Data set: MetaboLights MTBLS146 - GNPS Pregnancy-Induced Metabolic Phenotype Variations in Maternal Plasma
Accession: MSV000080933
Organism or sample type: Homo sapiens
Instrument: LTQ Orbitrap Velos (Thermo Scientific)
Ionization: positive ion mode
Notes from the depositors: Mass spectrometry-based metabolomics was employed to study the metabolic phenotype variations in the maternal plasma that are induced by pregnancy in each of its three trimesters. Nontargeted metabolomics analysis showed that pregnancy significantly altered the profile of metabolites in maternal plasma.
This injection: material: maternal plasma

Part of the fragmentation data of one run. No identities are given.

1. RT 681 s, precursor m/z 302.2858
(132.1157 999)
(201.1727 748)
(104.1052 360)
(202.1517 327)
(131.1334 261)
(183.1731 170)
(158.1340 146)
(103.1427 137)
(246.2953 133)
(176.1406 115)

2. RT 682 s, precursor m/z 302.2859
(132.0909 999)
(201.1402 912)
(202.1903 430)
(104.0942 351)
(131.1208 296)
(183.1615 195)
(284.3284 174)
(246.2295 160)
(158.1514 153)
(103.0682 130)

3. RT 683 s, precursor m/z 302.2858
(132.0991 999)
(201.1687 965)
(202.1606 493)
(104.1065 321)
(131.0989 261)
(246.2719 227)
(284.3468 218)
(183.1652 211)
(158.2023 136)
(173.1605 128)

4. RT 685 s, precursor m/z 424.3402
(245.3049 999)
(263.3262 604)
(161.1393 318)
(175.1712 316)
(189.1852 315)
(179.1976 314)
(283.2741 272)
(365.2955 224)
(269.2540 224)
(165.1589 218)

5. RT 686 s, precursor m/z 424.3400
(245.2906 999)
(175.1897 328)
(161.1338 283)
(269.2749 272)
(189.1807 270)
(179.1543 266)
(365.4000 261)
(147.1123 244)
(165.1545 240)
(255.2283 216)

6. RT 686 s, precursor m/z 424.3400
(245.2745 999)
(263.2834 681)
(189.1463 332)
(175.1390 312)
(161.1363 286)
(179.1537 269)
(165.1519 246)
(246.2547 235)
(147.1333 229)
(255.1955 217)

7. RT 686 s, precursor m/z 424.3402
(263.3317 999)
(189.1876 583)
(175.1825 569)
(161.1429 477)
(365.4526 457)
(147.1744 453)
(269.2206 445)
(179.1983 424)
(283.2926 418)
(295.2999 364)

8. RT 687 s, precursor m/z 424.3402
(245.3088 999)
(189.1791 319)
(175.1965 306)
(161.1538 282)
(179.2062 256)
(147.1809 251)
(365.3876 251)
(165.1884 249)
(269.2676 245)
(283.2690 230)

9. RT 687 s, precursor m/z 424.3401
(245.2929 999)
(263.2854 648)
(189.2115 341)
(175.1481 336)
(161.1354 278)
(269.2366 255)
(147.1232 236)
(179.1593 225)
(365.3297 224)
(283.1803 196)

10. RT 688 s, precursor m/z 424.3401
(245.2861 999)
(263.3265 696)
(175.1870 388)
(246.2781 347)
(189.1625 312)
(179.1791 311)
(269.2608 287)
(161.1372 282)
(147.1405 260)
(365.3867 247)

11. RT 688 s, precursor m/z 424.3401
(245.2698 999)
(263.2744 677)
(175.1404 348)
(161.1187 323)
(189.1432 249)
(179.1352 243)
(269.2316 237)
(165.1484 229)
(283.2270 218)
(365.3562 212)

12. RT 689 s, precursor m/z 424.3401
(263.3176 999)
(175.1886 619)
(161.2004 503)
(189.1731 501)
(246.3000 477)
(365.4021 437)
(179.2008 430)
(269.2596 427)
(283.2939 400)
(165.2137 369)

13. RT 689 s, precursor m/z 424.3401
(245.2277 999)
(263.2513 672)
(175.0900 348)
(161.1204 315)
(189.1370 285)
(165.1425 271)
(269.1776 246)
(179.1332 240)
(283.2474 218)
(147.0966 207)

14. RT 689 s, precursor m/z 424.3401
(245.2881 999)
(263.3166 622)
(175.1719 328)
(189.1696 321)
(161.1725 314)
(365.3279 299)
(246.2977 288)
(165.1581 276)
(179.1846 274)
(269.2370 273)

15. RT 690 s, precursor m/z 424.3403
(245.2827 999)
(263.2763 732)
(175.1315 363)
(189.1344 312)
(283.2195 301)
(147.1105 288)
(179.1051 286)
(269.2296 260)
(161.1286 257)
(365.3376 245)

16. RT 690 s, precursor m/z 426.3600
(367.3682 999)
(265.3081 539)
(283.2703 409)
(247.2903 376)
(297.2574 370)
(269.2201 310)
(311.2888 300)
(255.1956 278)
(241.2093 192)
(157.0747 141)

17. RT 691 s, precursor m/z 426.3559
(367.3669 999)
(265.3143 541)
(283.2447 415)
(297.2896 365)
(247.2861 360)
(269.2250 326)
(311.2915 296)
(255.1927 271)
(241.1688 162)
(157.0650 133)

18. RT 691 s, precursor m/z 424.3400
(245.2661 999)
(263.2952 654)
(161.1519 348)
(189.1542 337)
(175.1296 328)
(179.1574 271)
(365.3426 250)
(147.1292 248)
(165.1613 223)
(283.3071 211)

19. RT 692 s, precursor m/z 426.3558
(367.4023 999)
(283.2669 376)
(269.2741 319)
(297.3311 314)
(311.3384 307)
(255.2575 245)
(241.1878 135)
(157.0641 119)
(227.1936 107)
(325.3462 95)

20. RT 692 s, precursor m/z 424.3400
(245.2962 999)
(263.2858 634)
(175.1468 379)
(179.1703 325)
(189.1434 313)
(161.1301 313)
(365.3247 270)
(283.2996 260)
(147.1352 256)
(269.2663 245)

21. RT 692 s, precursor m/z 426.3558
(367.3867 999)
(265.3055 498)
(283.2949 401)
(247.2999 338)
(297.2797 326)
(311.3234 310)
(269.2656 308)
(255.2232 247)
(241.1810 178)
(157.0603 129)

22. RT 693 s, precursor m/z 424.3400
(245.2634 999)
(263.2898 579)
(175.1497 313)
(189.1564 293)
(161.1250 265)
(365.3697 262)
(179.1767 258)
(147.1137 226)
(283.2434 214)
(269.2357 213)

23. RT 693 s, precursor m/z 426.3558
(367.3777 999)
(265.3266 556)
(283.2853 375)
(297.3139 340)
(269.2764 308)
(247.2942 307)
(311.3152 266)
(255.2138 239)
(241.2318 178)
(157.0596 119)

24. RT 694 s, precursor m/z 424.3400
(245.2937 999)
(263.2772 661)
(175.1881 348)
(179.1716 316)
(161.1516 313)
(269.3169 294)
(147.1813 276)
(365.4462 255)
(283.2745 246)
(255.2390 219)

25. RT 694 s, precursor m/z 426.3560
(367.3918 999)
(265.3210 545)
(283.2908 382)
(297.2882 350)
(247.3117 309)
(269.2522 305)
(311.3360 265)
(255.2035 238)
(241.1739 171)
(157.0747 116)

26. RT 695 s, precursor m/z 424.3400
(245.2780 999)
(263.2792 661)
(179.1692 305)
(189.1404 284)
(175.1290 284)
(161.1113 266)
(295.2520 264)
(165.1255 262)
(147.1847 257)
(269.2224 255)

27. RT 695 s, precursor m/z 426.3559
(367.3945 999)
(265.3192 537)
(283.2834 356)
(297.3083 342)
(269.2431 307)
(247.3106 289)
(311.3117 269)
(255.2300 242)
(241.2142 149)
(157.0822 123)

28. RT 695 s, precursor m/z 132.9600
(89.0041 999)
(101.0438 228)
(105.0817 102)
(87.0349 64)
(90.0680 37)

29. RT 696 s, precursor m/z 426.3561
(367.3715 999)
(265.3188 477)
(283.2847 389)
(297.3103 321)
(247.2955 313)
(269.2257 289)
(311.3105 286)
(255.1906 248)
(241.1869 156)
(227.1450 112)

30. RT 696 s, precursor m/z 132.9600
(89.0244 999)
(101.0294 271)
(105.0862 115)
(87.0879 61)
(89.9595 33)
(90.8963 22)

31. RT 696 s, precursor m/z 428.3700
(369.4174 999)
(370.0205 41)
(298.3379 36)
(284.2877 34)
(312.3553 30)
(270.2995 29)
(256.2603 25)
(315.3796 21)

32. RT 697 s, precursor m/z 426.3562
(367.3574 999)
(265.3092 548)
(283.2567 377)
(297.2492 368)
(247.2992 337)
(311.3088 311)
(269.2354 290)
(255.2176 258)
(241.1660 175)
(157.0469 116)

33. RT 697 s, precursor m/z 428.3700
(369.3913 999)
(368.4437 181)
(360.4074 105)
(396.4208 77)
(284.2642 36)
(248.2837 33)
(298.2823 32)
(312.3661 30)
(315.2739 29)
(270.3025 29)

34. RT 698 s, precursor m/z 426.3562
(367.3445 999)
(265.2996 516)
(283.2274 353)
(297.3252 328)
(247.3000 306)
(269.2271 300)
(255.2251 267)
(311.2928 243)
(241.1754 179)
(157.0520 116)

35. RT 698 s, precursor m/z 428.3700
(369.4387 999)
(368.4512 131)
(315.3832 45)
(370.1110 42)
(284.2903 31)
(298.3304 31)
(270.3040 23)

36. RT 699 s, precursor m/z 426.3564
(367.3725 999)
(265.3090 449)
(283.2748 339)
(297.2749 314)
(269.2693 298)
(247.2909 258)
(311.2568 250)
(255.1848 228)
(241.1733 131)
(157.0463 116)

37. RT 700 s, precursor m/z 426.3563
(367.3552 999)
(265.2934 448)
(283.2313 340)
(297.2575 289)
(247.2839 271)
(269.2417 261)
(311.3194 243)
(255.2022 202)
(241.1765 156)
(157.0623 112)

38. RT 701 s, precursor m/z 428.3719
(369.4564 999)
(396.4871 194)
(368.6656 48)
(410.3681 26)
(285.3529 24)
(339.4137 20)

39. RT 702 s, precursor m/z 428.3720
(369.4199 999)
(370.1010 34)
(410.4678 30)
(400.4605 22)
(368.3824 22)

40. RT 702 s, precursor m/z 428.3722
(369.4117 999)
(410.4364 42)
(370.0251 41)
(400.4814 36)
(395.4087 28)
(368.4380 24)
(414.4505 21)

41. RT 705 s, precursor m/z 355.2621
(337.3686 999)
(319.3698 764)
(227.2110 511)
(241.2508 440)
(213.2041 415)
(245.2043 342)
(199.1603 253)
(273.2680 199)
(255.2544 198)
(209.1670 197)

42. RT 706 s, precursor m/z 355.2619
(337.3590 999)
(319.3262 711)
(227.1519 493)
(213.1799 434)
(241.2215 373)
(245.1730 328)
(199.1174 219)
(273.2521 197)
(209.1088 192)
(159.0934 191)

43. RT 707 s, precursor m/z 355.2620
(337.3239 999)
(319.3385 684)
(227.2156 436)
(213.1658 419)
(245.1886 348)
(241.2052 324)
(175.1199 247)
(103.1208 232)
(273.2401 220)
(209.1139 197)

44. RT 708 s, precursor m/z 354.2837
(175.1492 999)
(337.3908 304)
(227.2885 23)
(245.3033 22)

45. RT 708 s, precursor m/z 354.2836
(103.0693 999)
(175.0895 931)
(337.3350 212)
(336.7174 70)

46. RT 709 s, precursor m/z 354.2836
(103.1002 999)
(175.1204 909)
(337.3277 283)

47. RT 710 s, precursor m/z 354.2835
(103.0701 999)
(175.0609 963)
(337.3156 266)
(163.0907 21)

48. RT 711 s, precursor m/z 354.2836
(103.1257 999)
(175.1137 915)
(337.3274 267)
(163.1896 20)

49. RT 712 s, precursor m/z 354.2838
(175.1466 999)
(337.2440 363)
(163.1565 26)
(119.1174 24)
(227.2467 22)
(309.3296 21)
(213.1617 21)

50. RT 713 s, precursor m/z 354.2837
(103.1279 999)
(175.1617 888)
(337.2281 304)
(309.2456 23)
(322.2112 20)

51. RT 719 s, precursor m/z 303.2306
(285.2748 999)
(201.1491 415)
(267.2735 385)
(187.1217 122)
(183.1372 116)
(257.2718 116)
(219.1698 112)
(233.1741 108)
(241.2439 96)
(215.1553 93)

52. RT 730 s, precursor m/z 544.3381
(526.3961 999)
(527.1054 643)
(258.2273 21)

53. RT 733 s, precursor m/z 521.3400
(503.3900 999)
(185.1259 103)
(504.0273 71)
(258.2247 37)
(443.3887 25)

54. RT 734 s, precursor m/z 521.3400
(502.6606 999)
(503.5131 545)
(185.1394 30)

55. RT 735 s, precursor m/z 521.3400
(502.6810 999)
(503.5916 553)
(185.1628 29)

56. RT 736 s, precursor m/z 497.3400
(478.4632 999)
(479.4102 699)
(185.0949 162)
(480.0825 31)

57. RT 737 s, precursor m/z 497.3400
(478.4558 999)
(479.3781 493)
(185.1293 96)

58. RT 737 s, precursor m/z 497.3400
(184.0993 999)
(478.4170 661)
(479.3719 576)
(185.0594 153)
(480.0598 20)

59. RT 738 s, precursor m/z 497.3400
(479.3678 999)
(185.0742 170)
(480.0662 44)

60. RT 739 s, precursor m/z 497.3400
(478.7383 999)
(185.1914 48)

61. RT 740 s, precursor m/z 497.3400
(478.5743 999)
(479.3142 266)
(185.0682 32)

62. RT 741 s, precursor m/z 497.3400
(478.6503 999)
(479.4206 259)
(185.1307 21)

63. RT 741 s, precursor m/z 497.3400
(478.3702 999)
(479.3383 768)
(184.0492 486)
(185.0538 61)
(480.0242 22)

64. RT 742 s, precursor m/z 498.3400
(479.4483 999)
(480.3911 636)
(184.1114 363)
(185.1008 140)
(478.6736 52)
(186.0966 50)
(481.0483 26)

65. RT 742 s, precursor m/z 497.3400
(478.4453 999)
(479.4166 699)
(184.1132 448)
(185.1191 54)

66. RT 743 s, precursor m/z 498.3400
(479.4407 999)
(480.4110 730)
(184.1161 361)
(185.0980 131)
(186.1262 53)
(478.6676 48)
(481.0569 31)

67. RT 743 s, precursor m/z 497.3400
(478.3976 999)
(479.3466 722)
(184.0591 460)
(185.0712 55)
(480.0453 21)

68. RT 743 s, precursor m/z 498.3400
(479.3680 999)
(480.3519 925)
(184.0519 386)
(185.0546 154)
(186.0274 73)
(478.5516 70)

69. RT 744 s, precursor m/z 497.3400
(478.4033 999)
(479.3676 975)
(184.0614 524)
(185.0537 74)
(480.1475 39)

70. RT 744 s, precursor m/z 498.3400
(480.3329 999)
(479.3661 874)
(184.0392 407)
(185.0600 165)
(186.1140 89)
(478.4099 52)
(480.9509 44)

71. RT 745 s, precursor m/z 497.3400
(479.4243 999)
(478.4296 789)
(184.1078 480)
(185.0822 75)

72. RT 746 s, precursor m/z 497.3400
(478.3929 999)
(479.3703 811)
(184.0561 465)
(185.0730 64)

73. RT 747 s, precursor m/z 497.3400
(478.4222 999)
(479.4188 960)
(184.1151 515)
(185.0848 64)

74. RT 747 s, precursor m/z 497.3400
(479.3655 999)
(478.4015 987)
(184.0878 536)
(185.0508 77)
(480.1462 31)

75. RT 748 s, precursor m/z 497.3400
(478.4324 999)
(479.4003 776)
(184.1135 481)
(185.0952 63)
(480.0817 36)

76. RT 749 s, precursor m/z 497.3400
(478.4279 999)
(479.3861 691)
(184.0936 455)
(185.0934 48)
(480.0448 24)

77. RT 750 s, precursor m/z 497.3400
(478.3810 999)
(479.3421 712)
(184.0408 460)
(185.0501 58)

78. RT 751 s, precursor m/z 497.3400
(478.3950 999)
(479.3721 875)
(184.0934 504)
(185.0753 74)
(479.9731 48)

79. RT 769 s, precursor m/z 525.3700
(506.7211 999)
(507.4657 283)
(185.1576 29)
(508.1629 24)

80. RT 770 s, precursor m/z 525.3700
(506.7367 999)
(507.5334 418)
(185.2068 27)

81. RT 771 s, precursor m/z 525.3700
(507.1598 999)
(506.4479 958)
(508.0884 53)
(185.2058 47)
(258.2617 22)
(447.3898 21)

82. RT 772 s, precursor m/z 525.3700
(506.7082 999)
(507.5038 329)
(185.2006 28)

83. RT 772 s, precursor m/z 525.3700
(506.6562 999)
(507.3887 301)
(185.1420 33)
(508.0837 27)

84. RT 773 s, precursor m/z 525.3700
(507.4606 999)
(508.2717 44)
(258.3085 28)
(447.4694 26)

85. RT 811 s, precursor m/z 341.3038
(309.3376 999)
(123.1246 774)
(137.1716 567)
(323.3000 392)
(277.3303 346)
(151.1787 329)
(295.2838 309)
(165.1978 189)
(215.2250 168)
(187.1718 162)

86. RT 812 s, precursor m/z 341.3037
(285.3582 999)
(109.1437 248)
(309.3126 223)
(267.3246 218)
(123.1440 180)
(137.1275 117)
(277.2739 81)
(151.1508 74)
(323.3342 60)
(295.2846 59)

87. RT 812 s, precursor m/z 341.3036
(123.1490 999)
(309.3718 989)
(249.3158 459)
(277.3245 392)
(323.3816 333)
(151.1964 292)
(295.2952 258)
(125.1576 244)
(201.1823 214)
(215.2346 210)

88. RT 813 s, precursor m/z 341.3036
(285.3313 999)
(309.3417 200)
(137.1264 132)
(151.1480 65)
(323.3928 57)
(277.2919 56)
(295.3394 45)
(187.1830 43)
(165.1570 40)
(201.1653 40)

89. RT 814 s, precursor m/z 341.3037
(267.3280 999)
(123.1530 808)
(309.3422 781)
(111.1443 566)
(277.2671 314)
(151.1946 295)
(323.3764 280)
(295.2926 250)
(125.1419 213)
(193.2144 199)

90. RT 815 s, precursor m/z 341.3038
(285.3442 999)
(267.3369 263)
(123.1243 182)
(309.3380 179)
(111.1448 143)
(137.1500 138)
(249.3090 107)
(323.3019 78)
(151.1663 66)
(277.3318 58)

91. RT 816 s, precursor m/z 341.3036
(285.3455 999)
(267.3327 254)
(109.1462 238)
(309.2789 175)
(111.1426 136)
(137.1478 124)
(249.2864 98)
(151.1374 64)
(323.3423 59)
(277.2777 58)

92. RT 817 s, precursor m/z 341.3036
(285.3560 999)
(267.3155 262)
(109.1366 216)
(309.3058 192)
(123.1293 186)
(111.1451 129)
(137.1553 122)
(277.3113 66)
(151.1686 60)
(295.2879 41)

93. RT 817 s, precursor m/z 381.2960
(349.2420 999)
(321.3174 982)
(336.4006 926)
(335.3799 847)
(363.2126 644)
(325.2624 365)
(210.0237 351)
(291.3230 327)
(283.3256 320)
(255.2438 263)

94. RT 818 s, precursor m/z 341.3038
(309.3597 999)
(151.1798 412)
(277.3258 410)
(215.2436 283)
(295.3442 268)
(125.1651 218)
(187.1140 200)
(201.1900 198)
(173.1589 192)
(193.2155 185)

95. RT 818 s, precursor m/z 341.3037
(267.2928 999)
(123.1231 748)
(309.3095 738)
(111.1333 613)
(137.1473 536)
(249.3028 415)
(151.1798 295)
(277.3118 291)
(323.3520 250)
(201.1583 202)

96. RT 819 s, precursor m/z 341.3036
(285.3450 999)
(267.3070 233)
(109.1234 217)
(123.1415 197)
(309.3289 172)
(111.1434 137)
(137.1417 132)
(151.1518 82)
(277.2725 74)
(323.3077 73)

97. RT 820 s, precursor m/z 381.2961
(349.2898 999)
(321.2672 959)
(363.4093 654)
(336.2909 530)
(335.3402 460)
(291.2178 260)
(351.3514 211)
(337.2414 210)
(325.1819 208)
(345.2787 189)

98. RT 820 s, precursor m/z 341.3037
(285.3255 999)
(267.3244 248)
(109.1308 238)
(123.1376 216)
(309.3038 150)
(111.1493 143)
(137.1411 132)
(249.2925 99)
(151.1431 71)
(277.3426 57)

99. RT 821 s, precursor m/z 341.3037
(267.3330 999)
(123.1494 859)
(309.3574 696)
(151.1450 284)
(277.3079 263)
(323.3608 240)
(201.1504 202)
(125.1511 166)
(187.1788 160)
(295.3350 142)

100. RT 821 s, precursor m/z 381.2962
(349.1866 999)
(321.2721 994)
(363.1784 826)
(336.2391 694)
(335.3330 635)
(345.4265 300)
(269.1658 281)
(325.2243 259)
(337.2800 242)
(351.1559 216)
